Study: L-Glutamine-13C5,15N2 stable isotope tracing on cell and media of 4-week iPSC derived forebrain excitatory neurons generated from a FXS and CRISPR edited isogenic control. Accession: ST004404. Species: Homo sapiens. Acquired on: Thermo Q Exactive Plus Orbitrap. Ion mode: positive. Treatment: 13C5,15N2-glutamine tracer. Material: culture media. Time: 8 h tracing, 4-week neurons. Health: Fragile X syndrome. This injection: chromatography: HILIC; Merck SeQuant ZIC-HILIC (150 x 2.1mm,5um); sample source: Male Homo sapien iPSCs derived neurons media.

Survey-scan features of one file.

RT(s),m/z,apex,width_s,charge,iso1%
120,744.589,8.5e5,21,1,52
120,489.362,8.3e5,14,-,-
120,81.506,8.2e5,13,-,-
120,84.397,6.2e5,11,-,-
120,576.411,6.0e5,10,-,-
120,81.170,5.9e5,16,-,-
120,386.196,5.3e5,11,-,-
120,716.558,5.2e5,20,-,-
120,742.537,5.1e5,23,1,45
120,369.351,4.6e5,14,-,-
120,244.191,4.5e5,11,-,-
120,297.082,3.6e5,9,-,-
120,84.061,3.4e5,10,-,-
120,804.554,3.3e5,9,-,-
120,620.437,2.8e5,7,-,-
120,87.511,2.6e5,21,-,-
120,428.337,2.6e5,6,-,-
120,87.063,2.4e5,7,-,-
120,140.011,2.3e5,6,-,-
121,720.552,8.5e5,23,-,-
121,718.573,7.2e5,23,1,40
121,716.522,6.6e5,21,-,-
121,449.312,5.9e5,10,-,-
121,295.227,4.7e5,11,-,-
121,81.393,4.5e5,14,-,-
121,702.507,4.2e5,11,-,-
121,84.284,3.8e5,11,-,-
121,795.609,3.6e5,13,-,-
121,382.168,3.6e5,9,-,-
121,427.305,3.5e5,6,-,-
121,402.191,3.2e5,6,-,-
121,352.321,3.0e5,7,-,-
121,78.504,2.6e5,10,-,-
121,740.558,2.3e5,9,-,-
123,295.190,6.0e5,11,-,-
123,378.212,5.3e5,10,-,-
123,341.174,5.0e5,9,-,-
123,246.152,4.4e5,6,-,-
123,320.132,4.3e5,6,-,-
123,325.201,3.7e5,13,-,-
123,309.206,3.2e5,10,-,-
123,95.050,3.2e5,6,-,-
123,313.237,3.2e5,7,-,-
123,339.253,3.1e5,8,-,-
124,123.117,9.6e5,18,-,-
124,413.176,9.5e5,11,-,-
124,430.203,9.3e5,11,-,-
124,99.044,8.9e5,11,-,-
124,147.065,8.3e5,10,-,-
124,137.096,8.1e5,20,-,-
124,774.599,7.9e5,30,1,49
124,269.174,7.9e5,16,-,-
124,421.317,7.9e5,16,-,-
124,125.096,7.5e5,24,-,-
124,209.154,7.5e5,17,-,-
124,132.081,7.5e5,13,-,-
124,508.181,7.4e5,10,-,-
124,332.207,6.9e5,10,-,-
124,719.541,6.8e5,20,-,-
124,107.086,6.7e5,16,-,-
124,334.186,6.3e5,13,-,-
124,764.598,5.8e5,24,-,-
124,530.288,5.8e5,10,-,-
124,386.254,5.5e5,7,-,-
124,474.248,5.4e5,10,-,-
124,446.275,5.3e5,11,-,-
124,81.618,5.1e5,14,-,-
124,392.228,5.1e5,13,-,-
124,153.091,5.1e5,28,-,-
124,346.222,5.0e5,14,-,-
124,362.217,4.9e5,7,-,-
124,221.117,4.9e5,13,-,-
124,352.306,4.7e5,10,-,-
124,344.243,4.7e5,11,-,-
124,702.542,4.6e5,34,-,-
124,341.196,4.6e5,6,-,-
124,239.164,4.4e5,20,-,-
124,127.076,4.4e5,7,-,-
124,299.186,4.1e5,16,-,-
124,291.253,4.1e5,6,-,-
124,135.081,3.8e5,7,-,-
124,558.319,3.7e5,6,-,-
124,311.222,3.6e5,14,-,-
124,237.185,3.6e5,7,-,-
124,98.985,3.5e5,20,-,-
124,281.175,3.4e5,7,-,-
124,149.133,3.2e5,8,-,-
124,235.133,3.1e5,7,-,-
124,137.060,3.1e5,27,-,-
124,195.102,3.0e5,30,-,-
124,449.349,2.7e5,13,-,-
125,195.138,9.6e5,10,-,-
125,309.148,9.4e5,13,-,-
125,358.222,8.8e5,10,-,-
125,272.186,8.1e5,17,-,-
125,344.185,7.8e5,16,-,-
125,320.207,7.4e5,21,-,-
125,181.122,7.1e5,16,-,-
125,360.238,7.0e5,10,-,-
125,748.582,6.9e5,23,-,-
125,139.112,6.8e5,10,-,-
125,211.133,6.8e5,10,-,-
125,99.081,6.6e5,18,-,-
125,271.154,6.0e5,17,-,-
125,101.060,6.0e5,30,-,-
125,253.180,5.4e5,16,-,-
125,129.055,5.3e5,11,-,-
125,311.185,5.2e5,20,-,-
125,193.122,4.8e5,24,-,-
125,251.164,4.7e5,17,-,-
125,297.242,4.3e5,10,-,-
125,209.060,4.2e5,13,-,-
125,83.050,4.1e5,26,-,-
125,253.143,3.9e5,27,-,-
125,678.506,3.8e5,18,-,-
125,301.164,3.8e5,18,-,-
125,460.269,3.4e5,21,-,-
125,197.154,3.3e5,14,-,-
125,255.195,3.3e5,7,-,-
125,355.154,2.7e5,7,-,-
125,191.143,2.2e5,8,-,-
127,237.134,8.4e5,14,-,-
127,485.358,6.9e5,13,-,-
127,768.588,5.5e5,24,-,-
127,193.159,5.3e5,8,-,-
127,171.102,4.6e5,16,-,-
127,790.621,4.4e5,33,-,-
127,237.148,4.2e5,20,-,-
127,372.217,4.1e5,16,-,-
127,117.055,3.9e5,17,-,-
127,334.222,3.7e5,24,-,-
127,124.084,3.4e5,28,-,-
127,770.604,3.3e5,21,-,-
127,781.592,3.2e5,35,-,-
127,340.233,2.8e5,13,-,-
128,71.051,7.9e5,8,-,-
128,274.165,7.2e5,23,-,-
128,701.559,5.6e5,14,-,-
128,675.543,5.6e5,16,-,-
128,720.589,4.9e5,16,-,-
128,206.104,4.9e5,16,-,-
128,111.044,4.5e5,27,-,-
128,380.228,4.3e5,11,-,-
128,755.577,4.3e5,37,-,-
128,285.170,4.2e5,17,-,-
128,297.170,3.7e5,11,-,-
128,169.122,3.2e5,13,-,-
128,752.523,3.1e5,13,-,-
130,340.158,7.2e5,16,-,-
130,296.243,5.4e5,11,-,-
130,798.598,5.2e5,30,-,-
130,430.301,4.7e5,10,-,-
130,244.154,3.3e5,11,-,-
130,221.154,3.1e5,11,-,-
130,183.138,2.5e5,14,-,-
131,284.228,8.7e5,13,-,-
131,524.372,8.0e5,13,1,36
131,188.128,7.3e5,8,-,-
131,109.065,6.1e5,27,-,-
131,729.590,5.7e5,26,-,-
131,747.608,5.0e5,28,-,-
131,309.227,4.5e5,13,-,-
131,235.154,3.6e5,7,-,-
132,163.075,5.0e5,17,-,-
132,117.091,4.1e5,13,-,-
132,81.070,4.0e5,27,-,-
132,689.560,3.9e5,14,-,-
132,133.101,3.2e5,28,-,-
134,372.259,9.8e5,9,-,-
134,686.202,8.1e5,27,1,44
134,336.202,7.0e5,17,-,-
134,760.463,6.5e5,4,2,48
134,240.211,6.5e5,14,-,-
134,352.233,6.3e5,17,-,-
134,782.473,6.2e5,10,-,-
134,520.337,6.1e5,10,-,-
134,139.075,5.5e5,27,-,-
134,760.220,5.4e5,59,-,-
134,251.128,5.1e5,27,-,-
134,386.275,4.1e5,9,-,-
134,694.422,3.5e5,11,-,-
135,522.356,8.0e5,13,-,-
135,141.091,7.0e5,28,-,-
135,494.324,5.7e5,10,-,-
135,223.133,4.3e5,23,-,-
135,81.506,4.3e5,10,-,-
135,213.149,4.3e5,16,-,-
135,672.409,4.1e5,7,-,-
135,151.112,4.0e5,31,-,-
135,814.687,4.0e5,20,-,-
135,290.160,3.7e5,17,-,-
135,272.258,3.5e5,7,-,-
135,175.112,3.2e5,13,-,-
135,756.587,3.0e5,10,-,-
137,360.202,5.0e5,7,-,-
137,215.128,4.2e5,14,-,-
137,300.217,3.3e5,6,-,-
137,260.149,2.8e5,21,-,-
138,432.280,9.7e5,9,-,-
138,298.222,9.3e5,10,-,-
138,476.307,8.3e5,7,-,-
138,230.248,7.3e5,9,-,-
138,205.155,7.2e5,21,-,-
138,311.206,5.7e5,7,-,-
138,358.243,4.3e5,10,-,-
138,716.435,2.2e5,7,-,-
140,289.248,4.7e5,6,-,-
140,429.373,3.8e5,11,-,-
140,364.233,3.7e5,10,-,-
140,127.076,2.2e5,10,-,-
141,343.295,8.8e5,9,-,-
141,198.185,7.5e5,9,-,-
141,417.154,6.9e5,7,-,-
141,161.129,6.5e5,24,-,-
141,180.175,4.6e5,7,-,-
141,84.620,4.4e5,9,-,-
141,239.128,3.6e5,16,-,-
141,157.086,3.1e5,14,-,-
142,209.129,7.5e5,10,-,-
142,314.217,6.5e5,14,-,-
142,297.190,6.1e5,7,-,-
142,209.149,5.8e5,10,-,-
142,216.196,5.0e5,13,-,-
142,434.181,4.5e5,6,-,-
142,229.143,4.2e5,13,-,-
142,276.180,4.0e5,13,-,-
142,733.611,3.4e5,17,-,-
142,258.170,3.2e5,11,-,-
142,185.117,3.0e5,23,-,-
142,336.238,2.5e5,14,-,-
142,246.170,2.5e5,7,-,-
142,230.139,1.7e5,11,-,-
144,212.164,9.7e5,7,-,-
144,198.149,9.0e5,6,-,-
144,169.086,7.8e5,18,-,-
144,183.102,7.7e5,13,-,-
144,155.107,6.2e5,28,-,-
144,544.232,5.6e5,6,-,-
144,125.060,4.1e5,31,-,-
144,230.175,3.9e5,7,-,-
144,172.133,3.4e5,17,-,-
144,201.112,3.1e5,10,-,-
144,156.102,2.6e5,16,-,-
145,144.102,9.8e5,13,-,-
145,121.086,9.1e5,13,-,-
145,239.139,6.9e5,10,-,-
145,256.175,6.9e5,9,-,-
145,368.229,6.4e5,6,-,-
145,131.086,6.4e5,14,-,-
145,159.117,6.2e5,16,-,-
145,221.170,5.7e5,9,-,-
145,136.022,5.7e5,30,-,-
145,158.118,4.9e5,10,-,-
145,142.086,4.6e5,16,-,-
145,186.113,4.5e5,16,-,-
145,362.253,4.5e5,7,-,-
145,131.070,4.0e5,26,-,-
145,273.091,3.6e5,17,-,-
145,194.081,3.6e5,9,-,-
145,240.145,3.4e5,13,-,-
145,262.165,3.3e5,16,-,-
145,147.080,3.0e5,7,-,-
145,213.112,2.9e5,14,-,-
145,200.128,2.8e5,11,-,-
145,145.101,2.8e5,7,-,-
145,181.086,2.6e5,10,-,-
145,199.097,2.4e5,7,-,-
145,224.149,2.3e5,14,-,-
145,140.107,2.3e5,19,-,-
145,147.065,2.2e5,10,-,-
145,129.055,2.1e5,17,-,-
147,104.071,9.7e5,89,-,-
147,149.096,9.4e5,14,-,-
147,100.076,8.7e5,59,-,-
147,115.087,7.1e5,4,-,-
147,100.051,6.6e5,6,-,-
147,154.097,6.5e5,6,-,-
147,85.077,5.8e5,11,-,-
147,813.683,5.8e5,37,-,-
147,145.097,5.4e5,6,-,-
147,223.119,4.8e5,62,-,-
147,156.077,4.5e5,7,-,-
147,117.102,4.2e5,17,-,-
147,206.058,3.9e5,13,-,-
147,167.093,3.6e5,7,-,-
147,99.092,3.5e5,6,-,-
147,126.091,3.2e5,7,-,-
147,227.175,3.2e5,24,-,-
147,174.149,2.7e5,13,-,-
147,340.259,2.5e5,7,-,-
147,228.123,2.3e5,7,-,-
147,198.113,2.0e5,10,-,-
150,323.110,3.8e5,23,-,-
150,122.097,2.1e5,27,-,-
150,238.090,1.9e5,14,-,-
150,215.978,1.4e5,11,-,-
150,815.696,9.9e4,33,-,-
151,224.112,1.6e5,16,-,-
151,155.118,1.4e5,20,-,-
152,267.145,4.3e5,30,-,-
152,267.174,3.6e5,65,-,-
152,269.226,2.5e5,20,-,-
152,787.665,1.4e5,20,-,-
152,178.086,9.7e4,14,-,-
152,200.145,9.6e4,17,-,-
154,708.511,1.5e5,40,-,-
155,614.180,7.7e4,14,-,-
155,759.636,7.2e4,6,-,-
155,834.598,6.9e4,7,-,-
157,539.163,1.3e5,20,-,-
160,206.104,4.9e5,40,-,-
160,124.076,1.3e5,35,-,-
160,688.199,7.4e4,25,-,-
161,338.146,2.9e5,36,-,-
164,160.076,5.6e5,27,-,-
164,181.026,4.0e5,24,-,-
164,222.053,1.4e5,19,-,-
164,269.211,6.3e4,10,-,-
165,198.053,1.2e5,20,-,-
167,334.338,1.6e5,30,-,-
170,255.145,1.4e5,17,-,-
170,172.170,7.8e4,117,-,-
170,107.071,5.8e4,19,-,-
171,138.091,7.5e5,26,1,11
171,139.089,2.2e5,14,-,-
171,346.310,7.3e4,16,-,-
171,162.113,6.6e4,20,-,-
171,191.180,6.5e4,12,-,-
171,312.362,6.2e4,29,-,-
171,158.165,5.8e4,9,-,-
171,212.085,5.4e4,10,-,-
173,206.139,9.8e5,32,1,10
173,168.123,4.1e5,24,-,-
173,242.284,2.8e5,32,1,25
173,907.259,2.1e5,81,-,-
173,228.232,1.6e5,164,-,-
173,223.015,1.2e5,36,-,-
173,106.066,5.9e4,12,-,-
174,110.060,2.0e5,33,-,-
174,216.123,6.4e4,19,-,-
174,181.097,6.0e4,10,-,-
174,122.060,5.5e4,23,-,-
174,204.124,4.8e4,17,-,-
175,833.241,3.7e5,70,1,75
175,305.136,1.6e5,13,-,-
175,982.276,9.4e4,27,-,-
175,235.080,7.7e4,20,-,-
175,709.514,7.7e4,86,-,-
175,231.120,7.2e4,10,-,-
175,283.075,6.1e4,49,-,-
175,876.799,5.6e4,29,-,-
175,173.129,5.3e4,13,-,-
175,343.307,5.0e4,10,-,-
177,102.128,6.4e5,109,1,8
177,116.053,1.4e5,27,-,-
177,550.628,8.7e4,115,-,-
177,980.276,8.4e4,91,-,-
177,240.143,6.6e4,17,-,-
177,129.139,5.7e4,10,-,-
178,157.170,5.6e5,29,1,12
178,298.097,5.3e5,29,1,11
178,832.240,4.3e5,83,-,-
178,296.044,2.7e5,36,-,-
178,221.017,2.4e5,33,-,-
178,118.069,2.1e5,23,-,-
178,208.154,1.7e5,34,-,-
178,298.042,1.4e5,26,-,-
178,190.050,1.0e5,40,-,-
178,71.074,9.1e4,86,-,-
178,981.277,8.6e4,102,-,-
178,161.071,7.2e4,17,-,-
178,239.128,5.5e4,32,-,-
180,304.300,3.4e5,22,1,21
180,906.259,2.8e5,73,-,-
180,224.114,2.4e5,17,-,-
180,908.258,2.0e5,62,1,64
180,96.045,1.9e5,62,-,-
180,170.096,7.8e4,36,-,-
180,328.233,7.3e4,20,-,-
180,268.212,7.0e4,10,-,-
180,234.185,6.8e4,85,-,-
180,125.060,6.7e4,14,-,-
181,269.211,7.6e4,62,-,-
181,314.342,6.5e4,22,-,-
181,848.768,6.4e4,24,-,-
183,134.063,1.7e5,30,-,-
183,443.420,6.4e4,32,-,-
183,235.119,6.0e4,26,-,-
184,355.063,2.5e5,22,-,-
186,174.055,2.4e5,39,-,-
186,163.133,6.3e4,17,-,-
186,139.075,5.4e4,17,-,-
186,133.097,5.0e4,22,-,-
187,123.075,5.6e4,59,-,-
187,135.117,5.0e4,36,-,-
188,135.067,1.3e5,50,-,-
188,140.071,9.4e4,124,-,-
188,137.107,6.7e4,13,-,-
188,167.118,5.9e4,56,-,-
188,200.237,5.7e4,16,-,-
